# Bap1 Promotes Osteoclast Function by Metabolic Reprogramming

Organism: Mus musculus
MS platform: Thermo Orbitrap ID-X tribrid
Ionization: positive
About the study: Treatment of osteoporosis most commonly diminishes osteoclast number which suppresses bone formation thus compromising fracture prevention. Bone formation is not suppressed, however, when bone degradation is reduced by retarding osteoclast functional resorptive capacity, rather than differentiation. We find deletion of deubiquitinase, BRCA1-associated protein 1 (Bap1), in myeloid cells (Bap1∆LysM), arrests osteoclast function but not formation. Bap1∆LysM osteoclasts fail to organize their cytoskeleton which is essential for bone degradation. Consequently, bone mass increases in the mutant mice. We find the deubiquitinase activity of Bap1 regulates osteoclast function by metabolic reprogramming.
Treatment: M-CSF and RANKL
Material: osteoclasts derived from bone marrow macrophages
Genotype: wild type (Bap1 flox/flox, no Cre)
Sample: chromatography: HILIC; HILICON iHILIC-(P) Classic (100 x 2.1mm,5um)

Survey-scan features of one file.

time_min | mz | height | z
8.54 | 158.961 | 3.6e4 | -
8.54 | 367.693 | 2.6e4 | 2
8.54 | 318.300 | 1.7e4 | -
8.54 | 148.114 | 1.4e4 | -
8.54 | 255.945 | 8.6e3 | -
8.54 | 182.084 | 8.3e3 | -
8.57 | 105.104 | 1.1e5 | -
8.57 | 173.479 | 6.0e4 | -
8.57 | 528.899 | 4.5e4 | -
8.57 | 394.891 | 1.9e4 | -
8.57 | 574.827 | 1.6e4 | -
8.57 | 531.300 | 1.5e4 | -
8.57 | 101.060 | 1.0e4 | -
8.57 | 299.004 | 9.1e3 | -
8.57 | 103.790 | 8.1e3 | -
8.57 | 178.975 | 7.0e3 | -
8.57 | 149.071 | 6.9e3 | -
8.57 | 100.024 | 6.5e3 | -
8.57 | 141.102 | 6.0e3 | -
8.60 | 334.714 | 1.3e4 | -
8.60 | 680.480 | 9.2e3 | -
8.60 | 479.278 | 8.9e3 | -
8.60 | 165.102 | 6.3e3 | -
8.64 | 104.115 | 1.9e4 | -
8.64 | 98.984 | 1.6e4 | -
8.64 | 394.743 | 1.6e4 | -
8.64 | 144.102 | 1.4e4 | -
8.64 | 205.155 | 1.3e4 | -
8.64 | 104.085 | 9.2e3 | -
8.64 | 728.809 | 7.3e3 | -
8.67 | 173.478 | 4.5e4 | -
8.67 | 550.881 | 3.7e4 | -
8.67 | 704.863 | 1.3e4 | -
8.67 | 171.149 | 1.1e4 | -
8.67 | 411.918 | 9.0e3 | -
8.67 | 750.790 | 7.3e3 | -
8.67 | 283.122 | 5.3e3 | -
8.70 | 102.128 | 1.0e5 | 1
8.70 | 373.544 | 5.4e4 | 3
8.70 | 257.978 | 3.0e4 | -
8.70 | 416.873 | 2.5e4 | -
8.70 | 433.574 | 1.1e4 | 3
8.70 | 100.039 | 8.9e3 | -
8.70 | 111.080 | 7.3e3 | -
8.70 | 141.091 | 5.3e3 | -
8.70 | 133.076 | 5.0e3 | -
8.73 | 131.118 | 4.1e4 | -
8.73 | 236.938 | 2.0e4 | -
8.73 | 276.196 | 1.7e4 | -
8.73 | 520.772 | 1.3e4 | 2
8.73 | 301.193 | 1.2e4 | -
8.73 | 265.195 | 8.7e3 | -
8.73 | 190.107 | 5.9e3 | -
8.73 | 95.086 | 5.5e3 | -
8.73 | 253.964 | 5.4e3 | -
8.73 | 94.065 | 5.2e3 | -
8.76 | 476.278 | 2.3e4 | 2
8.76 | 280.994 | 1.9e4 | -
8.76 | 294.682 | 1.8e4 | -
8.76 | 114.091 | 1.4e4 | -
8.76 | 596.809 | 9.0e3 | -
8.76 | 550.869 | 7.0e3 | -
8.76 | 109.101 | 5.3e3 | -
8.76 | 128.107 | 3.9e3 | -
8.79 | 552.845 | 1.6e4 | -
8.79 | 229.663 | 1.4e4 | -
8.79 | 726.845 | 1.1e4 | -
8.79 | 96.056 | 8.4e3 | -
8.79 | 383.218 | 7.6e3 | -
8.79 | 401.883 | 6.3e3 | -
8.79 | 338.342 | 5.1e3 | -
8.79 | 237.149 | 5.1e3 | -
8.79 | 458.266 | 5.0e3 | -
8.82 | 122.071 | 9.0e4 | -
8.82 | 176.093 | 6.1e4 | -
8.82 | 144.048 | 5.3e4 | -
8.82 | 279.198 | 4.3e4 | 2
8.82 | 487.360 | 2.2e4 | 1
8.82 | 258.174 | 1.5e4 | -
8.82 | 254.949 | 9.9e3 | -
8.82 | 150.077 | 6.0e3 | -
8.82 | 377.948 | 5.8e3 | -
8.82 | 156.102 | 4.7e3 | -
8.86 | 138.091 | 1.7e5 | -
8.86 | 146.980 | 1.5e5 | -
8.86 | 206.152 | 9.2e4 | 2
8.86 | 134.118 | 7.6e4 | -
8.86 | 91.029 | 5.3e4 | -
8.86 | 137.082 | 2.9e4 | -
8.86 | 239.967 | 2.3e4 | -
8.86 | 428.902 | 2.0e4 | 3
8.86 | 909.228 | 1.3e4 | -
8.86 | 374.905 | 1.3e4 | -
8.86 | 472.270 | 1.1e4 | 2
8.86 | 727.985 | 1.1e4 | -
8.86 | 728.185 | 9.4e3 | -
8.86 | 365.207 | 7.5e3 | -
8.86 | 442.870 | 5.9e3 | -
8.86 | 596.851 | 5.4e3 | -
8.86 | 119.086 | 4.7e3 | -
8.86 | 259.975 | 4.5e3 | -
8.86 | 173.082 | 4.4e3 | -
8.89 | 116.107 | 3.2e4 | -
8.89 | 222.656 | 1.8e4 | -
8.89 | 908.977 | 1.3e4 | 2
8.89 | 244.184 | 8.7e3 | -
8.89 | 212.188 | 7.8e3 | -
8.89 | 137.065 | 5.9e3 | -
8.89 | 181.122 | 5.4e3 | -
8.89 | 280.945 | 4.7e3 | -
8.89 | 542.366 | 4.6e3 | -
8.92 | 162.112 | 7.3e4 | -
8.92 | 126.022 | 6.6e4 | -
8.92 | 90.055 | 6.6e4 | -
8.92 | 147.076 | 6.1e4 | -
8.92 | 118.086 | 5.8e4 | -
8.92 | 88.112 | 5.3e4 | -
8.92 | 130.050 | 4.2e4 | -
8.92 | 104.071 | 4.0e4 | -
8.92 | 184.073 | 3.9e4 | -
8.92 | 137.046 | 3.7e4 | -
8.92 | 148.060 | 3.5e4 | -
8.92 | 613.159 | 3.2e4 | -
8.92 | 128.954 | 1.8e4 | -
8.92 | 727.785 | 1.6e4 | -
8.92 | 129.066 | 1.1e4 | -
8.92 | 134.081 | 9.3e3 | -
8.92 | 172.116 | 7.9e3 | -
8.92 | 606.322 | 7.4e3 | -
8.92 | 295.184 | 6.9e3 | -
8.92 | 106.086 | 6.3e3 | -
8.92 | 123.075 | 6.0e3 | -
8.92 | 170.092 | 5.6e3 | -
8.92 | 220.118 | 5.5e3 | -
8.92 | 187.108 | 5.3e3 | -
8.92 | 157.097 | 5.0e3 | -
8.92 | 173.128 | 4.2e3 | -
8.95 | 727.584 | 2.8e4 | -
8.95 | 285.198 | 2.2e4 | -
8.95 | 252.169 | 1.7e4 | -
8.95 | 126.066 | 1.5e4 | -
8.95 | 603.024 | 1.5e4 | -
8.95 | 120.081 | 1.2e4 | -
8.95 | 386.240 | 8.2e3 | -
8.95 | 251.166 | 7.9e3 | -
8.95 | 169.097 | 7.3e3 | -
8.95 | 154.061 | 7.1e3 | -
8.95 | 606.488 | 7.0e3 | -
8.95 | 241.155 | 6.5e3 | -
8.95 | 139.075 | 6.4e3 | -
8.95 | 108.068 | 6.1e3 | -
8.95 | 143.118 | 5.9e3 | -
8.95 | 709.792 | 5.8e3 | -
8.95 | 141.102 | 5.8e3 | -
8.95 | 329.206 | 5.6e3 | -
8.95 | 255.159 | 4.7e3 | -
8.95 | 160.087 | 4.3e3 | -
8.95 | 270.148 | 4.2e3 | -
8.95 | 135.121 | 3.9e3 | -
8.98 | 138.091 | 1.7e5 | -
8.98 | 123.055 | 1.5e5 | -
8.98 | 598.068 | 1.3e5 | 1
8.98 | 316.198 | 6.7e4 | 2
8.98 | 405.009 | 6.1e4 | -
8.98 | 259.176 | 3.0e4 | 2
8.98 | 489.262 | 2.9e4 | 2
8.98 | 727.384 | 2.5e4 | -
8.98 | 581.042 | 2.4e4 | -
8.98 | 271.687 | 2.0e4 | -
8.98 | 112.087 | 1.7e4 | -
8.98 | 529.091 | 1.6e4 | -
8.98 | 73.076 | 1.5e4 | -
8.98 | 757.005 | 1.5e4 | -
8.98 | 727.183 | 1.2e4 | -
8.98 | 202.968 | 9.1e3 | -
8.98 | 185.092 | 8.3e3 | -
8.98 | 265.687 | 7.3e3 | -
8.98 | 116.037 | 6.0e3 | -
8.98 | 467.764 | 5.5e3 | -
8.98 | 153.091 | 5.5e3 | -
8.98 | 121.076 | 5.4e3 | -
8.98 | 87.055 | 5.0e3 | -
9.01 | 307.685 | 4.7e4 | 2
9.01 | 175.144 | 4.7e4 | -
9.01 | 344.721 | 1.5e4 | -
9.01 | 312.179 | 1.4e4 | -
9.01 | 908.727 | 6.9e3 | -
9.01 | 80.049 | 5.3e3 | -
9.01 | 330.706 | 4.2e3 | -
9.05 | 321.913 | 1.4e4 | -
9.05 | 499.080 | 1.1e4 | -
9.05 | 237.163 | 7.4e3 | -
9.05 | 348.219 | 7.1e3 | -
9.05 | 125.090 | 6.9e3 | -
9.05 | 412.873 | 6.0e3 | -
9.05 | 188.128 | 6.0e3 | -
9.05 | 136.112 | 5.8e3 | -
9.05 | 158.081 | 4.7e3 | -
9.08 | 117.102 | 4.4e4 | -
9.08 | 459.617 | 7.8e3 | -
